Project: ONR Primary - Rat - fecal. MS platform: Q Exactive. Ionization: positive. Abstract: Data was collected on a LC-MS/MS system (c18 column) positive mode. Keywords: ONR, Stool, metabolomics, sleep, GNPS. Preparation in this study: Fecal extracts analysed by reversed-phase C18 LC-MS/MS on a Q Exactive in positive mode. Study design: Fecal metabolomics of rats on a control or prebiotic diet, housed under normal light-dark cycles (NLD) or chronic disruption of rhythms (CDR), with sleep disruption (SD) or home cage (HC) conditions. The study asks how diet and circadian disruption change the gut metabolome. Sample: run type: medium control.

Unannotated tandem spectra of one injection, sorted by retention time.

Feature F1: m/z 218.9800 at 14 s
{218.984, 100}
{190.989, 18}
{200.973, 15}
{162.994, 3}
{134.999, 2}
{172.978, 2}
{201.974, 2}
{191.990, 2}
{84.960, 1}
{153.009, 1}
{182.962, 1}
{172.952, 1}

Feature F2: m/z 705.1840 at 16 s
{705.183, 100}
{281.072, 13}
{200.045, 12}
{485.302, 11}
{362.101, 9}
{191.037, 9}
{272.067, 7}
{180.835, 5}
{313.803, 5}

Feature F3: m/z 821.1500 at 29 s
{479.038, 100}
{316.985, 95}
{334.995, 63}
{298.976, 12}
{526.939, 8}
{288.068, 7}
{214.963, 7}
{105.996, 6}
{68.030, 6}

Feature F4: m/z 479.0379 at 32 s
{316.985, 100}
{334.995, 46}
{298.974, 27}
{479.038, 26}
{170.996, 16}
{214.963, 14}
{256.967, 14}
{158.996, 12}
{274.974, 10}
{189.006, 7}
{98.976, 6}
{219.017, 6}
{359.005, 5}
{196.953, 5}
{261.028, 4}
{244.962, 4}
{237.030, 4}

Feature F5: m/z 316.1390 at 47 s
{172.953, 100}
{252.910, 88}
{170.128, 70}
{266.066, 60}
{107.931, 58}

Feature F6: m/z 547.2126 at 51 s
{188.071, 100}
{205.097, 33}
{146.060, 14}
{189.074, 5}

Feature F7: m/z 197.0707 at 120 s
{197.071, 100}
{113.964, 53}
{131.975, 32}
{72.937, 8}
{115.964, 5}
{148.015, 4}
{165.902, 4}

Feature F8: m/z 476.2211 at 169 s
{476.215, 100}
{314.183, 14}
{102.055, 7}
{389.459, 6}
{91.915, 6}
{68.058, 4}

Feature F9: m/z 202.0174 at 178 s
{197.012, 100}
{56.965, 10}
{177.957, 7}
{88.956, 5}

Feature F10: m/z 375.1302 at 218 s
{333.063, 100}
{334.065, 49}
{375.132, 17}
{335.062, 17}
{281.936, 5}
{325.059, 4}
{253.788, 4}

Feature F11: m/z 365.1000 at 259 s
{203.052, 100}
{185.042, 36}
{147.044, 13}
{161.840, 8}
{216.968, 7}
{73.091, 7}
{54.028, 7}

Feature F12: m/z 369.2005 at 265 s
{269.105, 100}
{333.173, 51}
{351.182, 50}
{229.074, 24}
{247.086, 16}
{287.116, 14}
{241.111, 12}
{251.097, 11}
{285.000, 11}
{164.817, 10}
{150.055, 10}

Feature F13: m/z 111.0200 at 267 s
{88.004, 100}
{97.009, 57}
{87.004, 45}
{89.002, 13}
{98.007, 11}
{70.958, 8}
{68.058, 6}
{83.050, 5}
{55.055, 5}

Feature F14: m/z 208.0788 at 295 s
{208.079, 100}
{84.960, 90}
{143.997, 29}
{102.970, 18}
{125.986, 15}
{149.060, 7}
{115.964, 6}
{117.959, 5}
{120.981, 4}

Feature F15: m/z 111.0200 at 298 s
{88.004, 100}
{97.010, 48}
{87.004, 22}
{89.002, 11}
{98.007, 10}
{70.958, 6}

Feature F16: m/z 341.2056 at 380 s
{341.206, 100}
{323.195, 24}
{62.982, 23}
{236.176, 6}
{144.119, 6}
{75.922, 5}

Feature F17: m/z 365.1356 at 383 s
{365.140, 100}
{203.053, 25}
{184.889, 8}
{185.042, 8}
{142.093, 3}
{209.810, 3}
{111.854, 3}
{150.074, 3}
{53.034, 2}

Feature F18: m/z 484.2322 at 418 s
{207.102, 100}
{249.112, 31}
{231.102, 16}
{165.092, 11}
{189.092, 10}
{208.106, 5}

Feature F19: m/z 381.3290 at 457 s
{381.329, 100}
{145.043, 26}
{129.048, 15}
{347.290, 6}
{329.723, 4}

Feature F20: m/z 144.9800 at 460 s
{121.966, 100}
{62.929, 19}
{103.956, 11}
{144.982, 5}

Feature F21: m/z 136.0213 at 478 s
{136.022, 100}
{136.062, 30}
{136.112, 16}
{136.087, 4}

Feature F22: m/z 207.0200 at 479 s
{115.964, 100}
{133.975, 30}
{184.001, 11}
{165.991, 7}
{156.991, 6}

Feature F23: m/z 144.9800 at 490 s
{121.966, 100}
{62.929, 18}
{103.956, 11}
{144.982, 5}

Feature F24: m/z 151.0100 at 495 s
{88.004, 100}
{97.009, 53}
{115.964, 20}
{111.020, 17}
{133.975, 12}
{138.980, 11}
{87.004, 7}
{78.999, 7}

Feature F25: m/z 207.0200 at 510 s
{115.964, 100}
{133.975, 32}
{184.001, 12}
{165.991, 6}
{156.990, 4}

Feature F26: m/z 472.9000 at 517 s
{64.978, 100}
{200.952, 77}
{184.889, 15}
{229.883, 9}
{90.977, 8}
{242.740, 8}
{226.227, 8}
{349.300, 6}
{58.057, 6}

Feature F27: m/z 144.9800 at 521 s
{121.966, 100}
{62.929, 19}
{103.955, 13}
{144.982, 6}

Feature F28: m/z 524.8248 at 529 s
{184.889, 100}
{252.876, 52}
{320.864, 31}
{185.889, 7}
{164.014, 5}

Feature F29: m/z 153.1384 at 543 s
{153.139, 100}
{89.002, 35}
{98.007, 20}
{101.011, 9}
{100.014, 9}
{88.004, 8}
{97.009, 6}
{117.959, 6}
{135.970, 4}
{112.018, 3}
{140.976, 3}
{90.001, 3}
{109.019, 3}
{133.975, 2}
{99.006, 1}

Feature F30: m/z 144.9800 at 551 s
{121.966, 100}
{62.929, 18}
{103.955, 12}
{144.982, 6}

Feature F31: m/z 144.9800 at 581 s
{121.966, 100}
{62.929, 17}
{103.955, 11}
{144.982, 6}

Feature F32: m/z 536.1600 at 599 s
{299.061, 100}
{167.055, 44}
{91.057, 25}
{149.045, 20}
{344.977, 13}
{300.062, 13}
{73.047, 12}
{281.050, 12}
{415.036, 9}
{239.095, 9}
{359.028, 7}
{223.063, 5}
{283.030, 5}
{225.042, 4}

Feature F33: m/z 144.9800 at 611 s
{121.966, 100}
{62.929, 19}
{103.955, 12}
{144.982, 6}

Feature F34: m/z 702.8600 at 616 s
{226.952, 100}
{158.964, 64}
{90.977, 63}
{362.926, 7}
{267.746, 6}
{630.244, 6}
{467.084, 5}
{303.361, 5}
{128.939, 5}

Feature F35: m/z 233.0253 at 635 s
{104.008, 100}
{87.977, 46}
{147.014, 29}
{73.976, 6}

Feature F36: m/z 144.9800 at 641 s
{121.966, 100}
{62.929, 19}
{103.955, 12}
{144.982, 6}

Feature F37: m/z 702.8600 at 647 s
{226.951, 100}
{90.977, 64}
{158.964, 60}
{91.916, 7}
{465.144, 6}
{368.088, 6}
{190.098, 6}
{106.132, 6}
{70.997, 5}

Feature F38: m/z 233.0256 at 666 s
{104.008, 100}
{87.977, 41}
{147.014, 23}
{105.004, 11}
{97.116, 6}

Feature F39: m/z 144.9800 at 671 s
{121.966, 100}
{62.929, 19}
{103.956, 12}
{144.982, 6}

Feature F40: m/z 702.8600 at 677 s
{226.951, 100}
{158.964, 77}
{90.977, 72}
{69.904, 7}
{651.835, 7}
{390.752, 7}
{139.056, 6}
{65.972, 6}
{75.974, 6}

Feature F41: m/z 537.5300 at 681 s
{282.279, 100}
{281.294, 21}
{299.307, 17}
{283.283, 8}
{350.326, 5}
{384.709, 4}

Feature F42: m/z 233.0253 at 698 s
{104.008, 100}
{87.977, 54}
{147.014, 32}
{105.004, 12}

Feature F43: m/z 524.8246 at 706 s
{184.889, 100}
{252.876, 70}
{320.864, 33}
{64.978, 6}

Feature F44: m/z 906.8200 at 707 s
{226.951, 100}
{158.964, 61}
{90.977, 45}
{362.927, 15}
{430.913, 11}

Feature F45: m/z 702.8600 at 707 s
{226.952, 100}
{158.964, 60}
{90.977, 53}
{362.926, 13}
{294.939, 5}

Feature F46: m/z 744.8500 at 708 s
{200.952, 100}
{64.978, 57}
{336.927, 22}
{226.952, 5}
{404.915, 5}
{90.977, 5}

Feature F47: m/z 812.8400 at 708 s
{200.952, 100}
{64.978, 50}
{336.927, 24}
{90.977, 13}
{158.964, 8}
{226.952, 8}
{404.914, 7}

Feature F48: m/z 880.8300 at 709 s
{200.952, 100}
{64.978, 39}
{336.928, 28}
{158.964, 12}
{90.977, 12}
{226.952, 7}
{297.347, 4}
